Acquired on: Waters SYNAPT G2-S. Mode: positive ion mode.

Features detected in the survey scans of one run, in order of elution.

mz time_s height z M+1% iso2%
168.0653 719 3.2e3 - - -
333.0846 723 3.1e3 - - -
791.3878 723 2.5e3 - - -
797.3894 723 2.1e3 - - -
611.1817 723 2.0e3 - - -
807.3916 723 1.8e3 - - -
809.3899 723 1.7e3 - - -
120.9660 728 6.6e3 - - -
825.4027 728 6.4e3 1 23 -
801.3915 728 4.4e3 - - -
818.4053 728 2.2e3 - - -
740.3536 728 2.0e3 - - -
748.1199 731 5.2e3 - - -
230.0951 731 5.1e3 - - -
186.1057 731 4.4e3 - - -
240.2318 731 2.9e3 - - -
451.0977 736 7.5e3 - - -
779.2417 736 2.0e3 - - -
848.0710 736 2.0e3 - - -
208.1691 736 1.8e3 - - -
839.4072 736 1.7e3 - - -
725.2164 740 1.8e3 - - -
584.1549 744 7.2e3 - - -
601.1198 744 2.6e3 - - -
835.2377 744 2.4e3 - - -
832.4061 744 2.0e3 - - -
374.2131 749 5.5e3 - - -
129.1023 749 3.5e3 - - -
844.4043 749 3.3e3 - - -
829.3988 749 2.8e3 - - -
116.0705 749 1.9e3 - - -
272.1710 749 1.8e3 - - -
832.2371 752 6.5e3 - - -
760.2074 752 5.4e3 - - -
831.4153 761 2.5e3 - - -
590.1143 761 2.2e3 - - -
849.7948 761 1.9e3 - - -
511.1866 766 4.0e3 - - -
397.2535 766 3.8e3 - - -
832.4287 766 3.2e3 - - -
114.0546 766 2.4e3 - - -
601.3292 766 2.0e3 - - -
845.4148 766 1.9e3 - - -
611.1815 766 1.6e3 - - -
210.0884 770 3.6e3 - - -
833.3931 770 1.8e3 - - -
797.4091 770 1.6e3 - - -
831.4298 774 3.0e3 - - -
770.1703 774 2.5e3 - - -
112.1118 774 2.2e3 - - -
835.4069 774 1.5e3 - - -
841.4012 779 2.5e3 - - -
849.4388 779 2.2e3 - - -
814.2331 779 2.2e3 - - -
835.1800 779 1.5e3 - - -
249.0628 782 7.5e3 - - -
147.1124 782 7.0e3 - - -
431.2341 782 6.1e3 - - -
335.1342 782 5.1e3 - - -
134.0598 782 4.1e3 - - -
834.2373 782 3.8e3 - - -
822.4064 782 2.2e3 - - -
795.4021 782 2.1e3 - - -
814.4133 782 2.1e3 - - -
277.1384 800 4.8e3 - - -
259.1281 800 4.6e3 - - -
206.1508 800 2.5e3 - - -
742.2904 800 1.9e3 - - -
847.3892 800 1.5e3 - - -
263.1594 803 4.3e3 - - -
832.7520 803 2.2e3 - - -
758.3106 808 4.6e3 - - -
793.3807 808 3.9e3 - - -
809.1364 808 3.8e3 - - -
841.2856 808 2.8e3 - - -
843.4100 808 1.7e3 - - -
758.3162 812 5.1e3 - - -
787.2416 812 4.7e3 - - -
661.1482 812 3.5e3 - - -
759.1995 817 6.7e3 - - -
615.3460 817 3.9e3 - - -
128.0705 817 3.8e3 - - -
813.1835 817 2.8e3 - - -
843.4283 817 2.8e3 - - -
848.4505 817 2.7e3 - - -
759.2126 821 7.0e3 1 58 -
842.4605 821 3.6e3 - - -
783.3752 826 6.3e3 - - -
842.4052 826 4.3e3 - - -
783.6203 826 4.3e3 - - -
822.3936 826 4.2e3 - - -
793.1646 826 4.1e3 - - -
759.3166 826 3.4e3 - - -
813.0032 826 2.9e3 - - -
802.1401 826 2.5e3 - - -
847.4016 829 5.0e3 - - -
845.4070 829 4.4e3 - - -
743.2248 829 4.2e3 - - -
767.3651 829 4.0e3 - - -
803.2400 829 3.7e3 - - -
